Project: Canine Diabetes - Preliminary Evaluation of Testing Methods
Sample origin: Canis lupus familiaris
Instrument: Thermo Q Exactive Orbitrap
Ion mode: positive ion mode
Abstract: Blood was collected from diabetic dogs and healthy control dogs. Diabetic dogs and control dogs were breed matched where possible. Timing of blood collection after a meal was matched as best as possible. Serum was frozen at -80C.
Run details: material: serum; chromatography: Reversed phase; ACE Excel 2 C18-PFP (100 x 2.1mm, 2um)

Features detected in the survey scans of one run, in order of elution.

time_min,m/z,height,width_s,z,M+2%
13.35,267.1711,2.4e5,2,1,-
13.37,370.2941,1.3e6,2,1,4
13.37,296.1458,8.7e5,3,2,-
13.37,317.6589,6.6e5,3,2,-
13.37,267.6456,3.3e5,3,2,-
13.37,991.6715,2.0e5,2,1,-
13.37,288.1594,1.3e6,4,2,-
13.37,298.1434,6.7e5,3,2,-
13.37,295.6473,3.6e5,3,-,-
13.37,504.3070,3.5e5,2,1,-
13.37,184.0731,2.5e5,3,-,-
13.37,318.6566,2.7e5,3,2,-
13.39,167.0699,1.4e6,2,1,-
13.39,111.0509,2.3e5,11,-,-
13.40,110.9903,2.1e5,4,-,-
13.40,277.2154,2.2e5,2,1,-
13.40,295.2259,4.3e5,2,1,-
13.40,313.2349,2.6e5,7,1,-
13.41,91.0084,2.5e5,5,-,-
13.41,167.9982,2.0e5,25,-,-
13.41,92.5031,2.1e5,6,-,-
13.43,396.3309,1.9e5,2,1,-
13.43,276.1222,2.6e5,2,-,-
13.43,287.6492,2.1e5,2,-,-
13.44,296.6352,5.7e5,2,-,-
13.44,267.1359,3.6e5,2,2,-
13.44,275.1220,2.2e5,2,2,-
13.44,476.2738,2.5e5,3,1,-
13.45,90.5043,2.9e5,24,-,-
13.45,297.6329,2.0e5,2,-,-
13.45,124.0868,1.1e6,8,-,-
13.46,480.3074,7.3e5,3,1,6
13.46,301.6403,6.8e5,3,2,-
13.46,292.6538,4.6e5,3,2,-
13.46,568.3361,2.4e5,3,1,-
13.46,300.6407,2.2e5,3,-,-
13.46,302.6379,2.7e5,3,2,-
13.48,114.0163,7.3e5,24,-,-
13.49,91.0084,2.6e5,4,-,-
13.49,92.5031,2.1e5,2,-,-
13.49,111.0514,1.9e5,4,-,-
13.49,343.2846,1.9e5,23,2,-
13.49,214.2523,8.3e5,3,1,-
13.49,528.3076,2.1e5,2,1,-
13.50,357.2601,6.1e5,2,1,-
13.50,89.0081,6.0e5,1,-,-
13.50,335.2780,3.7e5,2,1,-
13.50,92.5031,2.0e5,3,-,-
13.50,352.3054,8.7e5,2,1,-
13.51,279.2310,4.0e5,2,1,-
13.53,298.1434,9.7e5,7,-,-
13.53,279.1582,4.3e5,2,1,-
13.53,149.0230,2.5e5,2,-,-
13.53,167.0335,2.4e5,2,-,-
13.54,84.0574,2.1e5,2,-,-
13.54,120.0253,7.3e5,5,-,-
13.54,296.6472,7.9e5,5,-,-
13.54,525.7990,5.0e5,4,1,-
13.55,267.6456,9.0e5,6,-,-
13.55,295.6474,8.6e5,5,-,-
13.55,308.2784,5.6e5,3,1,-
13.55,771.9665,3.5e5,3,2,-
13.55,298.6447,3.4e5,6,-,-
13.55,281.2470,2.6e5,2,-,-
13.55,316.1600,2.3e5,5,-,-
13.55,299.1427,1.9e5,6,2,-
13.55,291.2520,5.0e5,3,1,-
13.55,522.7985,3.6e5,3,-,-
13.55,308.6725,3.4e5,4,2,-
13.55,295.1480,2.0e5,5,-,-
13.55,515.3113,1.0e6,4,1,-
13.55,523.2987,8.7e5,3,2,-
13.55,307.1489,8.7e5,4,2,-
13.55,297.1649,8.3e5,3,2,-
13.55,770.9637,1.9e5,2,2,-
13.56,313.2341,2.7e5,4,1,-
13.56,304.6529,2.7e5,3,-,-
13.56,184.0731,2.1e5,5,-,-
13.56,318.6568,1.4e6,5,2,-
13.56,515.8139,5.6e5,4,-,-
13.56,276.6517,3.8e5,3,-,-
13.56,526.2989,3.1e5,3,-,-
13.56,268.1474,3.1e5,6,-,-
13.56,84.0574,2.6e5,2,-,-
13.56,478.3253,2.0e5,4,-,-
13.57,316.6591,4.8e5,5,-,-
13.57,121.0231,3.4e5,5,-,-
13.57,570.3536,4.2e5,3,1,-
13.58,89.5065,9.2e5,1,-,-
13.59,530.3217,3.1e5,2,1,-
13.59,199.1688,5.6e5,3,1,-
13.59,289.6409,4.4e5,3,2,-
13.59,81.5203,1.1e6,2,-,-
13.59,279.2310,6.0e5,2,1,-
13.59,288.6407,2.2e5,3,-,-
13.59,280.6546,2.1e5,3,2,-
13.60,421.2312,1.0e6,2,1,4
13.62,89.0081,4.9e5,4,-,-
13.62,89.5066,1.2e6,2,-,-
13.63,94.0450,4.8e5,10,-,-
13.63,247.2260,3.2e5,2,1,-
13.63,280.1438,2.8e5,2,2,-
13.63,290.1278,1.9e5,2,-,-
13.63,289.1299,4.4e5,3,-,-
13.63,502.2889,1.8e5,3,1,-
13.64,269.2081,2.5e5,2,1,-
13.64,102.5354,1.2e6,9,-,-
13.64,195.9930,6.0e5,132,-,-
13.64,125.9859,2.0e5,10,-,-
13.65,89.0081,6.0e5,2,-,-
13.65,171.9926,1.8e5,10,-,-
13.65,123.0488,3.2e5,38,-,-
13.66,167.0124,7.9e5,9,-,-
13.66,104.0301,3.3e5,9,-,-
13.66,102.5322,1.9e5,9,-,-
13.67,111.0510,2.2e5,6,-,-
13.68,140.0679,8.7e5,4,1,-
13.68,303.2309,3.4e5,2,1,-
13.68,170.0960,9.6e5,2,1,-
13.68,438.2968,3.5e5,3,1,-
13.68,92.5031,2.1e5,7,-,-
13.69,263.2361,3.0e5,2,1,-
13.69,572.3694,6.3e5,3,1,8
13.69,546.3496,3.1e5,5,1,-
13.69,210.1322,2.0e5,2,-,-
13.70,111.5187,6.1e5,105,-,-
13.70,89.0080,5.4e5,2,-,-
13.70,396.3093,2.0e5,3,-,-
13.71,89.5065,1.1e6,2,-,-
13.72,81.5204,1.1e6,1,-,-
13.72,92.5030,1.8e5,1,-,-
13.73,530.3229,6.4e5,3,1,-
13.73,310.6551,7.6e5,4,-,-
13.73,309.1545,1.9e5,3,-,-
13.74,288.1419,8.3e5,5,-,-
13.74,291.1394,5.2e5,5,-,-
13.74,94.0450,4.1e5,2,-,-
13.74,308.6546,2.5e5,4,-,-
13.74,311.1512,9.3e5,4,2,-
13.74,120.0253,5.5e5,4,-,-
13.74,550.8152,4.4e5,3,2,-
13.75,290.1418,1.1e6,5,-,-
13.75,301.1672,5.9e5,4,2,-
13.75,541.3275,3.1e5,3,2,-
13.75,549.3133,2.3e5,3,2,-
13.75,89.0080,4.9e5,3,-,-
13.75,291.6375,3.1e5,4,-,-
13.75,121.0231,2.0e5,5,-,-
13.76,550.3138,7.7e5,3,-,-
13.76,312.1508,2.1e5,4,2,-
13.76,104.1068,9.3e5,6,-,-
13.78,125.5294,2.0e5,83,-,-
13.78,482.3595,1.5e6,5,-,-
13.79,89.5066,1.2e6,3,-,-
13.79,89.0080,5.5e5,1,-,-
13.79,279.1009,3.6e5,2,1,-
13.79,92.5031,2.4e5,8,-,-
13.80,483.3630,3.9e5,4,-,-
13.80,89.5065,1.2e6,1,-,-
13.81,89.0081,6.0e5,3,-,-
13.81,303.2309,3.4e5,2,1,-
13.81,594.3517,1.9e5,3,1,18
13.82,315.6457,2.2e5,3,2,-
13.83,140.0679,5.9e5,12,1,-
13.83,314.6479,5.0e5,3,2,-
13.83,94.0450,4.4e5,22,-,-
13.83,305.6616,2.4e5,3,2,-
13.83,81.5204,1.4e6,6,-,-
13.83,89.5066,1.4e6,1,-,-
13.83,204.1378,6.2e5,2,1,-
13.85,89.5066,1.3e6,2,-,-
13.85,480.3434,5.4e5,5,1,-
13.86,89.0080,6.3e5,1,1,-
13.86,610.3698,2.1e5,3,1,-
13.87,464.3125,5.4e5,3,1,-
13.88,111.0506,2.3e5,10,-,-
13.88,445.2548,3.0e5,3,1,-
13.88,506.3231,2.9e5,3,1,-
13.89,389.1105,2.9e5,3,-,-
13.89,89.5066,1.3e6,4,-,-
13.89,411.0924,4.1e5,3,1,23
13.89,91.0084,3.0e5,20,-,-
13.89,92.5031,2.4e5,1,-,-
13.91,209.1530,5.9e5,3,1,-
13.91,81.5204,1.4e6,3,-,-
13.92,92.5031,2.4e5,2,-,-
13.93,91.0081,2.6e5,2,-,-
13.93,97.5144,1.9e5,55,-,-
13.94,92.5031,2.1e5,1,-,-
13.94,89.0081,5.9e5,6,-,-
13.94,91.0083,3.1e5,3,-,-
13.95,468.3071,3.8e5,3,1,-
13.95,282.6506,2.0e5,4,2,-
13.96,89.5066,1.4e6,4,-,-
13.97,92.5031,2.5e5,2,-,-
13.98,130.5215,8.4e5,61,-,-
13.98,81.5204,1.3e6,2,-,-
14.00,548.3696,1.5e6,3,1,6
14.00,81.5204,1.4e6,5,-,-
14.00,89.0081,6.4e5,4,-,-
